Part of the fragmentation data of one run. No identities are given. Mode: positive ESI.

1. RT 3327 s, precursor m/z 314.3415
54.8980:52 57.0520:8 81.0270:33 91.1031:100 92.1180:47 99.1170:10 149.0860:38 149.9641:29 225.0400:73 225.9820:5

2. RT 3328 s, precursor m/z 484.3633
70.9880:8 85.0580:28 101.0460:45 102.0270:100 147.0070:9 195.1040:13 229.2451:8 285.1240:9 321.9980:8 356.6591:23 357.0280:12 372.4550:10 400.6870:11 440.1810:12

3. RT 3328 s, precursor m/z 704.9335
123.8730:5 184.1051:100 185.0851:19 412.8460:11 427.8340:8 455.0420:8 469.5020:6 470.0161:7 496.6840:7 497.1230:13 511.9701:22 538.9230:10 620.5961:14 620.9860:11

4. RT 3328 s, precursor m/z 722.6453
73.9950:100 88.0990:12 96.9960:9 102.0110:15 104.9911:10 146.9781:13 184.0610:22 185.0261:9 257.0870:12 545.4610:9 551.3770:8 576.5720:21 598.5801:37 722.6431:59

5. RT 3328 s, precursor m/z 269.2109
54.9460:28 57.0170:12 68.9760:6 70.9860:4 81.0930:4 82.9480:5 99.1200:100 195.1520:4

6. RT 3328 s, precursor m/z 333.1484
56.9110:30 95.1160:19 96.8950:26 99.0990:57 119.0390:41 120.9731:21 133.0360:40 149.1240:22 162.9650:36 196.9651:100 291.0280:42 304.8551:18 315.3401:31 318.1010:37

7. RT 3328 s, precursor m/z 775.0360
314.3620:31 315.2460:80 383.9080:49 425.8051:58 440.8050:35 467.8030:59 482.7820:42 509.9250:100 513.8901:69 541.8220:82 577.8870:61 591.0250:35 604.9910:46 715.1700:39

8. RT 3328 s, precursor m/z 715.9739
386.6960:94 401.6530:40 428.6690:92 429.0540:47 470.8330:100 485.7180:38 495.9480:67 512.7420:80 513.0850:83 516.7631:43 523.8331:66 565.8720:85 580.8970:59 608.0000:94

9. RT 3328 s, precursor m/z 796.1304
102.0390:100 146.9530:6 184.0370:78 285.2580:6 511.1730:12 525.8040:10 535.9570:10 552.7500:12 553.1641:7 575.6450:8 630.2181:7 634.9200:6 649.7100:7 694.3710:6

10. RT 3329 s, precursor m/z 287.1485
56.9341:26 68.9600:59 81.0670:19 95.0560:19 99.0691:100 109.0630:22 111.0781:48 123.1041:24 135.1020:20 203.2010:19 227.1240:23 268.9451:19 269.2450:18 270.8910:21

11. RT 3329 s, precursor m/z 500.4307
74.0360:100 203.0540:14 358.6830:4

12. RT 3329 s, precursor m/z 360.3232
54.9521:8 57.0390:10 71.0321:6 91.0410:5 95.1080:6 97.0060:8 99.0110:100 100.0291:39 109.0781:6 177.1890:6 226.1550:6 269.0551:5 269.9380:10 341.2470:8

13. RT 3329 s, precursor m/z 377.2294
72.8780:17 74.0011:22 84.9180:21 87.9991:29 89.0801:17 121.1310:19 122.9830:37 185.1551:61 275.9540:17 318.2080:25 332.0951:24 335.0881:19 335.9000:35 336.3180:100

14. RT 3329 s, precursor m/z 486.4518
59.9971:100 265.9160:7 285.0700:12 293.1071:7 356.7330:7 358.2540:9 358.6700:33 359.2141:6 374.8910:23 392.9990:7 399.3130:11 402.9290:27 431.1320:7 468.1090:18

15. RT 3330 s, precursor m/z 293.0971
56.9410:9 58.9690:8 71.0491:6 95.1120:5 101.0041:73 109.1330:7 111.1211:6 123.0041:100 148.9530:19 197.0250:11 209.2341:5 250.9401:6 278.8331:6

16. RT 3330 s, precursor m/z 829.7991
184.0910:36 225.2640:6 523.4850:42 524.0130:5 570.5680:100 763.5781:4

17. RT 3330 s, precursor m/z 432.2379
73.9330:7 99.0190:14 102.1180:5 119.1190:100 129.0250:5 133.0600:5 147.0201:7 159.0640:4 281.1760:6 361.1230:8 361.9750:11

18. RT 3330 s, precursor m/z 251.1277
56.9501:16 58.9370:100 95.0380:16 99.0031:25 119.9451:9 148.9700:30 152.9281:6 174.9461:5 191.2091:5 195.1250:5 233.1700:18

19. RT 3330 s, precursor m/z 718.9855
184.0801:38 386.7420:35 387.6720:72 428.9241:45 444.8361:35 471.8030:60 496.5960:32 496.9471:38 513.9110:100 545.8490:44 566.7290:36 568.0590:31 581.9820:55 609.0490:55

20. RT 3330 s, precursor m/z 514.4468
71.0430:4 88.1250:100 384.6981:21

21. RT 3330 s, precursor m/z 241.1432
54.9521:24 56.9670:100 69.0090:41 71.0380:24 83.0070:36 93.0490:32 95.1091:29 105.0320:34 121.0201:22 180.9960:24 185.1540:43 195.0960:19 199.0111:21 223.0171:56

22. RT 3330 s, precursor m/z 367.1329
56.9150:4 58.9380:13 101.1250:100 142.1601:4 159.1140:4 197.0180:42 198.1020:42 200.0650:4 295.1460:4 333.0410:5 353.3140:5 353.7770:7

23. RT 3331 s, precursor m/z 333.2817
57.0730:40 71.0350:39 81.0970:27 95.0360:30 97.0400:45 109.0971:26 121.0510:25 132.9900:35 147.1521:31 149.0731:52 151.0751:26 163.0590:23 197.0880:100 315.1470:46

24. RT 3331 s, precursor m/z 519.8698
73.0560:7 223.1391:7 239.1120:9 299.0160:15 299.9100:14 358.8850:7 360.0470:7 436.1360:7 459.8231:13 477.7470:100 478.3291:10 491.8150:12 495.5740:18 496.0870:39

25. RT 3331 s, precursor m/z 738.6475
184.0611:100 185.0881:15 408.7320:8 423.6960:6 450.8021:13 479.7610:7 507.7110:25 521.8900:6 535.0231:23 574.7811:6 616.7711:7 617.0800:8 618.7001:6 721.9580:9

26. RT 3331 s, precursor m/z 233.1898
56.9170:100 59.0781:32 81.1081:22 121.1071:23 156.9590:17 159.0690:28 163.1111:21 172.9980:24 177.1440:49 177.9350:63 187.1820:30 190.9661:18 205.0581:27 215.1151:32

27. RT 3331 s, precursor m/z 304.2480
54.9620:11 69.0000:43 73.0180:11 81.0161:11 88.0510:10 99.0690:38 111.0930:100 113.0991:27 116.9980:9 143.0551:7 188.2430:7 215.1950:20 225.2381:7 257.9100:11

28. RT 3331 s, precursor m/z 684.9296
72.9970:27 148.8931:31 167.1550:25 239.1100:30 298.9911:37 341.1521:28 354.9680:47 355.9770:86 359.0321:97 360.0580:100 429.0640:48 430.1180:96 552.8690:25 620.9950:48

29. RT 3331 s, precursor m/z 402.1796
71.0330:69 85.0071:50 100.1131:29 148.8871:100 168.8690:32 224.8530:51 225.9880:36 226.9801:66 227.9500:57 240.1110:42 241.1050:38 241.8900:28 297.1991:28 298.1671:66

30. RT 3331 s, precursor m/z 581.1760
197.0510:34 198.0760:19 353.6581:41 381.6750:100 382.1430:22 412.0130:50 423.9710:62 465.7600:68 480.7581:15 497.8981:18 507.8280:45 508.2150:16 539.8320:15 550.1850:16

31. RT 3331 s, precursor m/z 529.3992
84.9891:8 103.0920:26 118.0121:8 122.9771:11 127.1121:13 184.0441:100 184.8550:11 185.1700:8 327.0020:8 369.2581:90 411.2550:10 456.0330:8 508.6060:9 512.3541:25

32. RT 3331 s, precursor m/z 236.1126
55.9211:9 56.9540:57 57.9160:19 58.9790:7 76.9621:11 95.0180:31 105.0421:8 140.9500:52 162.9911:6 179.0571:15 180.0750:48 190.9610:7 218.1241:7 219.0190:100

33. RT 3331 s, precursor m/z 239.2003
44.9120:20 56.9590:24 72.9750:38 81.1070:7 83.0410:7 89.0620:20 91.0701:46 95.0070:14 105.0451:19 109.1400:8 119.0710:8 133.0790:14 211.1060:10 221.0331:100

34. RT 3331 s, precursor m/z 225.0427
54.9621:100 72.9761:20 83.0530:54 100.0580:5

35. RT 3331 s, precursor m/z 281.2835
57.0030:67 68.9760:32 71.0651:31 73.0150:64 81.0640:44 90.9991:61 95.0630:45 97.1130:30 109.0980:46 111.1030:23 150.9291:32 225.1460:30 265.2250:33 266.9450:100

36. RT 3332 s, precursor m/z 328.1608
56.9660:8 72.9981:4 91.0310:9 98.9650:17 221.0361:56 225.0750:28 232.8961:4 233.9751:6 239.0600:100 244.0031:6

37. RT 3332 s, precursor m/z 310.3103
56.9190:56 58.9011:66 68.9861:34 81.0100:18 83.0150:23 95.0950:25 97.0391:23 101.0320:100 123.0060:31 149.0760:18 250.1240:28 265.1371:37 275.1270:19 293.0820:19

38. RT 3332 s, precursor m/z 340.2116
56.9361:100 100.0921:33 102.0230:28 109.0600:29 165.0170:34 182.1350:32 193.0861:34 210.1020:28 213.1540:33 221.0710:36 227.1900:30 249.1440:89 267.1871:38 277.1031:30

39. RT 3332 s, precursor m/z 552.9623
221.1490:5 239.1480:5 356.7881:41 385.1220:30 425.8230:5 426.8880:100 468.9000:63 510.8781:25

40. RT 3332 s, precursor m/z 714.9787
383.7961:77 398.7961:39 425.8160:77 440.8461:37 466.7570:20 467.8321:73 482.8311:33 509.9800:100 513.8411:49 541.8730:33 563.8270:23 578.0500:62 590.9550:33 605.0370:39

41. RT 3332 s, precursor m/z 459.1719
73.0291:25 148.9600:50 149.9440:24 159.1490:23 167.0010:47 221.0600:35 222.2090:45 224.9570:100 225.9861:73 239.1000:48 239.8770:24 299.1480:34 300.1100:62 383.3380:31

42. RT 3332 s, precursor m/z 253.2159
55.0020:25 57.0390:100 81.1050:34 83.0830:29 84.9860:37 95.0510:31 97.0061:34 98.9990:76 109.0461:39 123.0210:38 141.0480:66 179.0740:28 197.0850:93 225.1710:27

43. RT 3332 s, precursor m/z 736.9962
184.0870:16 383.7531:24 399.9071:17 400.9280:18 425.8920:28 440.8610:15 467.9380:32 509.9150:39 511.0840:16 525.1530:17 552.0010:71 583.8911:23 618.8490:18 657.9051:100

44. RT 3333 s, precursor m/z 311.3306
56.9920:12 69.0080:5 71.0810:4 72.9980:25 83.0950:5 91.0620:21 97.0731:5 221.0990:87 225.0090:47 227.0060:5 239.0950:100

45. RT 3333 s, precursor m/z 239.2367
56.9870:31 72.9520:38 81.0070:11 88.9750:15 90.9670:51 95.0490:15 105.0110:27 123.1150:12 133.1100:10 136.9910:9 160.9890:9 183.0770:8 211.0450:10 221.1660:100

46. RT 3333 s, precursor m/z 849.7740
83.0341:11 95.0570:14 184.0430:25 409.0490:11 549.4440:17 550.5130:83 551.3970:18 552.5900:17 575.6241:70 576.6120:100 577.4401:13 578.5560:19 604.4871:13 790.5210:10

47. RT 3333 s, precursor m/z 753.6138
184.0130:100 185.0670:25 186.1410:10

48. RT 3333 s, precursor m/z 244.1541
54.9751:87 72.9751:33 83.0751:100 160.0430:6 170.0841:5 216.0341:7 226.1711:8

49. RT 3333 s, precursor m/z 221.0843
56.9491:6 72.9810:33 75.0301:13 81.0830:6 91.0351:29 92.1171:5 93.0480:14 107.1160:4 121.0860:5 139.1140:6 148.9460:100 177.0280:9 209.0760:10

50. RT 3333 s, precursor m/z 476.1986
142.0411:100 149.9921:28 167.0240:34 223.0810:48 225.0670:29 226.0730:40 227.1820:29 240.0630:34 241.0600:41 298.0960:31 301.0440:45 301.9280:36 371.0830:30 372.1330:47

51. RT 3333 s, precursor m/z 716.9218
357.8320:27 384.7701:32 385.8480:84 427.7991:78 442.8300:36 469.8881:77 484.8531:61 510.8780:43 512.0120:100 515.7600:60 522.9460:27 543.7600:27 579.9171:73 607.0350:49

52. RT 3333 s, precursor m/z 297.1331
54.9540:26 56.9780:20 68.9290:10 70.9921:8 73.0920:20 81.0600:13 83.1131:8 91.0471:24 225.0741:33 226.2040:11 227.0190:100 228.9110:12 281.1750:9 282.9790:13

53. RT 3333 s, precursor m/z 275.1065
57.0300:19 70.9430:10 95.0730:11 105.0640:100 109.0400:12 123.1141:13 135.1061:15 149.0420:16 175.1660:12 177.0630:11 187.2051:11 196.9960:54 215.1580:11 257.0360:16

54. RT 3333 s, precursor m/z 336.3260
56.9750:34 81.0200:30 83.1010:33 95.0510:31 97.1190:52 109.0630:100 123.1330:52 149.1760:57 165.0451:40 171.0620:30 301.2930:37 318.1210:57 318.9430:44 319.2770:58

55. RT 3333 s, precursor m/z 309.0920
56.9920:11 58.9641:100 95.1030:5 99.0500:5 117.1030:5 123.0581:47 213.0341:6 249.0790:5

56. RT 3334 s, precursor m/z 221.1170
56.9270:6 72.9790:36 73.9820:18 88.1010:6 91.0350:100 92.0360:56 96.0400:4 104.9601:5 138.0251:4 162.0721:4 165.8831:5 179.9411:5

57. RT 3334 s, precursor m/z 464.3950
73.0400:22 74.0480:8 91.0380:22 148.9690:18 223.0760:8 342.9450:27 358.4401:8 358.8050:10 359.1971:21 360.3420:15 361.0150:100 430.9460:41 431.3720:14 447.1301:16

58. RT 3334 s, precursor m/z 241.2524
55.0310:50 56.9171:100 69.0470:69 81.0360:32 82.9810:58 95.0350:42 97.1111:38 105.0530:38 111.1420:38 124.9971:27 156.9890:35 185.1270:45 212.9540:31 223.1490:93

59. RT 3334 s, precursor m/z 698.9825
148.9310:33 167.0810:38 221.0660:97 225.0860:100 226.0331:31 239.0490:74 240.0190:65 295.1030:54 296.0760:50 299.0740:63 300.0100:36 370.0301:42 557.0050:52 634.9891:43

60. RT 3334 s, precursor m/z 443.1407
56.9681:6 71.0490:11 139.0571:15 185.0020:25 203.1111:100

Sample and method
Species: Homo sapiens
Acquired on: Orbitrap Eclipse
Material: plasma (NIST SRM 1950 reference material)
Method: MS/MS in quadrupole linear ion trap
Title: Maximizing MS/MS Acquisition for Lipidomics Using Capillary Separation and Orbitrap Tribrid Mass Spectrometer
